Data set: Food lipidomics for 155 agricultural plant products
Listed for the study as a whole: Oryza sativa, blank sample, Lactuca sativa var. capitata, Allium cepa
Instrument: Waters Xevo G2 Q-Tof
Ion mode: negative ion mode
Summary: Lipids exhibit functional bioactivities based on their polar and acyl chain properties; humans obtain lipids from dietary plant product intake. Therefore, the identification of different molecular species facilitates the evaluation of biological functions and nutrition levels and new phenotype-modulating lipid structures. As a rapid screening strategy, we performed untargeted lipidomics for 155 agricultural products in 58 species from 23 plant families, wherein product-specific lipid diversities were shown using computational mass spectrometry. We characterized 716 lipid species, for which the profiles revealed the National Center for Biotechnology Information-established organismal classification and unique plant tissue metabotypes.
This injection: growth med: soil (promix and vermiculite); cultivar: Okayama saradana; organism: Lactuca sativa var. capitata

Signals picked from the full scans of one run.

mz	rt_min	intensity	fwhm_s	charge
158.976	7.22	4.8e2	4	-
199.807	7.22	2.5e2	2	-
791.426	7.23	1.5e2	3	-
694.465	7.23	4.0e2	1	-
818.583	7.23	2.1e2	2	-
869.607	7.24	1.9e2	2	-
843.589	7.24	1.4e2	2	-
1449.992	7.24	6.1e2	1	-
937.548	7.24	4.2e2	4	-
1422.952	7.24	2.2e2	1	-
951.521	7.25	2.8e2	1	-
870.625	7.25	3.0e2	5	-
1446.978	7.25	2.6e2	1	-
793.433	7.25	2.3e2	1	-
148.050	7.25	1.5e2	2	-
159.977	7.26	3.3e2	1	-
769.448	7.27	1.5e2	2	-
322.711	7.27	2.9e2	2	-
1449.973	7.27	2.5e2	2	-
101.936	7.27	1.6e2	2	-
1423.970	7.27	1.5e2	3	-
871.626	7.28	3.2e2	4	-
534.528	7.28	4.8e2	3	-
941.745	7.28	4.3e2	2	1
938.549	7.28	2.8e2	2	-
1446.966	7.28	2.5e2	2	-
939.526	7.28	2.2e2	1	-
791.410	7.28	1.9e2	1	-
1448.981	7.29	5.5e2	2	-
197.815	7.29	2.5e2	1	-
124.054	7.29	2.6e2	1	-
1443.947	7.29	2.0e2	2	-
137.013	7.29	5.6e2	1	-
142.879	7.30	2.8e2	2	-
485.278	7.30	2.3e2	2	-
1421.930	7.30	1.8e2	1	-
1445.941	7.31	4.8e2	3	-
123.055	7.31	3.2e2	1	-
561.519	7.32	6.4e2	3	-
937.529	7.32	4.2e2	2	-
485.286	7.32	2.3e2	2	-
1066.845	7.32	1.5e2	1	-
1446.944	7.33	4.4e2	5	-
197.811	7.33	2.7e2	3	-
1423.967	7.33	2.0e2	1	-
1444.928	7.33	2.0e2	2	-
1443.949	7.33	1.6e2	1	-
696.472	7.33	5.5e2	9	-
672.473	7.33	4.6e2	7	-
1449.985	7.34	3.9e2	2	-
938.534	7.34	3.2e2	2	-
197.807	7.34	3.2e2	7	-
130.038	7.34	1.6e2	2	-
673.463	7.34	1.8e2	2	-
697.475	7.34	4.5e2	4	-
770.457	7.34	1.5e2	1	-
534.532	7.35	2.3e2	2	-
123.055	7.35	1.5e2	1	-
562.530	7.35	4.8e2	2	-
870.614	7.36	2.8e2	1	-
106.041	7.36	1.7e2	2	-
182.839	7.36	1.6e2	3	-
937.539	7.36	3.9e2	2	-
125.035	7.36	1.8e2	2	-
124.057	7.36	3.2e2	2	-
758.455	7.37	2.0e2	2	-
134.038	7.37	2.0e2	2	-
1447.963	7.38	4.8e2	3	-
144.882	7.38	3.9e2	5	-
485.277	7.38	3.4e2	2	-
171.064	7.38	3.2e2	2	-
1423.966	7.38	2.2e2	1	1
939.548	7.38	2.1e2	1	1
669.448	7.38	4.0e2	3	-
495.447	7.38	2.5e2	1	-
958.749	7.39	3.4e2	2	-
107.021	7.39	2.3e2	1	-
763.460	7.39	2.2e2	2	-
673.492	7.39	2.1e2	2	-
694.456	7.39	4.8e2	1	-
187.945	7.39	1.8e2	3	-
137.008	7.39	1.6e2	3	-
929.737	7.40	4.2e2	1	1
507.519	7.40	3.9e2	1	-
932.735	7.40	3.2e2	2	-
628.575	7.40	3.2e2	2	-
219.847	7.40	2.1e2	2	-
199.804	7.40	1.6e2	4	-
942.739	7.41	4.6e2	1	-
1449.984	7.41	3.5e2	4	-
793.450	7.41	1.6e2	1	-
195.811	7.41	4.9e2	1	-
1443.936	7.41	2.0e2	2	-
958.739	7.42	4.1e2	1	-
967.760	7.42	4.0e2	4	-
711.656	7.42	1.9e2	2	-
769.431	7.42	1.8e2	2	-
931.732	7.43	4.4e2	3	-
937.531	7.43	3.8e2	4	1
158.977	7.43	3.7e2	2	-
320.717	7.43	2.0e2	3	-
698.486	7.43	1.6e2	2	-
942.747	7.43	6.0e2	3	-
1445.941	7.43	4.6e2	4	-
968.768	7.43	3.5e2	1	-
142.884	7.44	3.6e2	2	-
967.772	7.44	2.6e2	2	-
1447.992	7.44	2.3e2	2	-
670.442	7.44	2.2e2	2	-
735.460	7.44	2.0e2	1	-
793.437	7.44	1.8e2	1	-
324.719	7.44	1.6e2	2	-
110.039	7.44	2.5e2	1	-
127.055	7.44	2.0e2	2	-
138.022	7.44	1.7e2	3	-
1444.953	7.44	1.5e2	9	-
694.459	7.45	4.4e2	3	-
956.768	7.45	3.2e2	2	-
1450.988	7.45	2.2e2	5	-
957.758	7.45	3.3e2	1	-
673.472	7.46	2.2e2	3	-
723.482	7.46	1.7e2	2	-
219.842	7.46	2.7e2	1	-
703.661	7.46	1.5e2	3	-
322.703	7.46	1.4e2	2	-
951.524	7.47	2.8e2	7	-
870.610	7.47	2.6e2	2	-
842.577	7.47	2.3e2	3	-
953.525	7.47	2.2e2	1	-
697.480	7.47	4.9e2	4	-
629.593	7.47	1.6e2	2	-
106.039	7.48	2.7e2	3	-
955.758	7.49	6.6e2	7	-
120.056	7.49	1.8e2	2	-
672.469	7.49	6.9e2	4	-
158.976	7.49	4.4e2	7	-
669.456	7.50	3.6e2	4	-
670.451	7.50	1.8e2	2	-
127.050	7.50	1.6e2	2	-
956.766	7.50	4.5e2	2	-
960.752	7.50	3.6e2	2	-
871.613	7.50	2.0e2	1	-
769.422	7.51	4.0e2	1	-
952.526	7.51	2.2e2	2	-
791.433	7.51	1.9e2	2	-
711.651	7.51	2.7e2	2	-
144.881	7.52	3.9e2	3	-
187.944	7.52	2.1e2	3	-
961.754	7.52	2.6e2	4	1
1446.961	7.52	2.2e2	3	-
756.421	7.52	2.0e2	2	-
561.533	7.52	1.9e2	2	-
219.843	7.53	2.6e2	3	-
603.572	7.53	2.3e2	3	-
959.739	7.53	1.7e2	2	-
627.566	7.53	6.6e2	1	-
933.736	7.53	6.3e2	5	1
320.717	7.53	2.3e2	2	-
123.057	7.54	2.1e2	2	-
100.932	7.54	4.4e2	2	-
197.808	7.54	3.8e2	2	-
137.010	7.54	1.5e2	2	-
975.825	7.55	3.3e2	1	-
125.035	7.55	2.2e2	2	-
1450.967	7.55	2.1e2	1	-
696.468	7.55	6.4e2	3	-
937.536	7.55	5.8e2	6	-
791.419	7.55	2.7e2	4	-
939.532	7.55	2.4e2	1	-
946.744	7.55	1.5e2	3	-
106.042	7.55	3.0e2	2	-
935.736	7.55	2.2e2	4	-
802.567	7.55	1.8e2	2	-
1444.938	7.55	1.7e2	2	-
1447.950	7.56	6.0e2	6	1
971.774	7.56	2.8e2	3	-
723.487	7.57	1.9e2	2	-
673.477	7.57	3.4e2	1	-
673.593	7.58	6.6e2	3	-
1095.871	7.58	2.1e2	3	-
674.606	7.58	2.1e2	3	-
946.761	7.58	1.9e2	2	-
148.050	7.58	1.7e2	3	-
970.786	7.58	5.4e2	3	-
1444.920	7.58	2.5e2	2	-
320.714	7.58	2.1e2	2	-
826.560	7.58	2.0e2	3	-
1090.867	7.58	2.9e2	3	-
136.052	7.58	2.6e2	1	-
142.882	7.58	2.3e2	6	-
1450.988	7.59	3.0e2	3	-
685.624	7.59	2.1e2	2	-
691.433	7.59	2.2e2	5	-
933.726	7.59	1.9e2	3	-
1423.945	7.59	1.8e2	2	-
692.443	7.60	1.8e2	4	-
769.427	7.60	1.5e2	2	-
696.462	7.60	6.2e2	4	-
957.758	7.60	3.0e2	2	-
1089.860	7.60	2.9e2	3	-
